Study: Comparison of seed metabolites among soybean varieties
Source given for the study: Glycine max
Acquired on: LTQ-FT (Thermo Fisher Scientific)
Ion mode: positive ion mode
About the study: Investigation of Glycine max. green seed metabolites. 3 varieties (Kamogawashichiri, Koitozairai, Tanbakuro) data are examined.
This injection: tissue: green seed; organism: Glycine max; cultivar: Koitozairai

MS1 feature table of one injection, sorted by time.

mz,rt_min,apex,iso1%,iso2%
198.185,1.29,9.3e2,-,-
609.266,1.34,1.6e3,-,-
810.896,1.34,1.3e3,-,-
380.032,1.48,5.9e3,-,-
540.613,1.48,2.0e3,-,-
378.016,1.48,1.6e3,-,-
541.283,1.68,9.6e2,-,-
810.896,1.77,8.5e2,-,-
235.182,1.87,6.3e3,-,-
470.358,1.87,8.7e2,-,-
266.233,1.92,1.3e3,-,-
378.015,2.02,1.3e3,-,-
377.041,2.02,9.9e2,-,-
469.354,2.07,1.5e3,-,-
235.181,2.13,6.5e3,18,-
249.207,2.29,8.4e2,-,-
541.281,2.34,9.7e2,-,-
235.180,2.64,6.1e3,-,-
235.176,2.64,1.3e3,-,-
609.269,2.69,1.1e3,-,-
378.016,2.74,1.3e3,-,-
540.615,2.79,8.3e2,-,-
249.206,2.84,9.8e2,-,-
376.019,2.89,1.1e3,-,-
810.395,2.94,1.4e3,-,-
551.352,2.99,1.9e3,70,-
235.185,3.09,8.2e2,-,-
376.019,3.14,1.2e3,-,-
235.183,3.19,1.5e3,-,-
1119.779,3.19,1.2e3,-,-
540.612,3.24,1.2e3,-,-
378.016,3.29,1.2e3,-,-
235.181,3.44,6.5e3,-,-
249.206,3.49,1.1e3,-,-
266.233,3.49,1.0e3,-,-
551.854,3.59,1.2e3,-,-
611.287,3.59,8.1e2,-,-
266.234,3.74,8.1e2,-,-
436.343,3.92,1.4e3,-,-
235.180,4.26,3.7e3,-,-
249.206,4.26,8.9e2,-,-
380.032,4.32,4.3e3,-,-
1146.757,4.37,2.7e3,-,-
378.045,4.37,9.6e2,27,-
376.024,4.37,8.9e2,-,-
1118.773,4.42,1.3e3,-,-
810.943,4.42,1.3e3,-,-
469.354,4.42,1.2e3,-,-
1119.695,4.42,1.1e3,-,-
609.229,4.42,8.5e2,-,-
810.371,4.47,1.8e3,44,-
1101.745,4.47,1.2e3,83,-
1101.614,4.47,1.2e3,64,-
1101.700,4.52,6.6e3,70,28
380.032,4.52,4.1e3,24,-
1147.761,4.52,1.9e3,31,-
1101.784,4.52,1.2e3,71,36
235.176,4.52,9.4e2,-,-
235.180,4.57,5.3e3,-,-
625.276,4.57,4.7e3,21,-
376.028,4.57,1.7e3,-,-
551.352,4.57,1.5e3,98,-
1139.654,4.57,1.3e3,67,-
378.016,4.57,1.1e3,-,-
1123.680,4.57,9.2e2,66,-
378.021,4.57,8.4e2,-,-
610.284,4.62,4.2e3,13,-
1118.689,4.68,1.8e3,-,-
1118.813,4.68,1.2e3,-,-
235.184,4.68,1.1e3,-,-
378.025,4.72,1.6e3,-,-
197.039,4.77,5.1e3,-,-
547.936,4.77,3.6e3,-,-
563.341,4.77,3.2e3,-,-
609.255,4.77,3.1e3,-,-
304.634,4.77,9.4e2,-,-
265.011,4.91,4.8e3,-,-
376.037,4.91,3.3e3,-,-
265.009,4.91,2.7e3,-,-
609.268,4.91,2.4e3,-,-
423.955,4.95,5.3e3,-,-
265.021,4.95,2.7e3,-,-
265.006,4.95,2.6e3,-,-
169.046,4.95,2.3e3,-,-
562.861,4.95,2.2e3,-,-
169.046,4.98,4.9e3,-,-
267.013,4.98,4.7e3,-,-
609.296,4.98,4.1e3,-,-
199.038,4.98,2.9e3,-,-
267.007,4.98,2.9e3,-,-
562.315,4.98,2.9e3,-,-
810.370,4.98,2.2e3,-,-
235.176,4.98,1.6e3,-,-
241.999,5.01,5.4e3,-,-
192.059,5.01,2.4e3,-,-
265.018,5.04,5.0e3,-,-
267.012,5.04,4.0e3,-,-
192.057,5.04,2.5e3,-,-
197.043,5.07,2.8e3,-,-
192.063,5.10,5.8e3,-,-
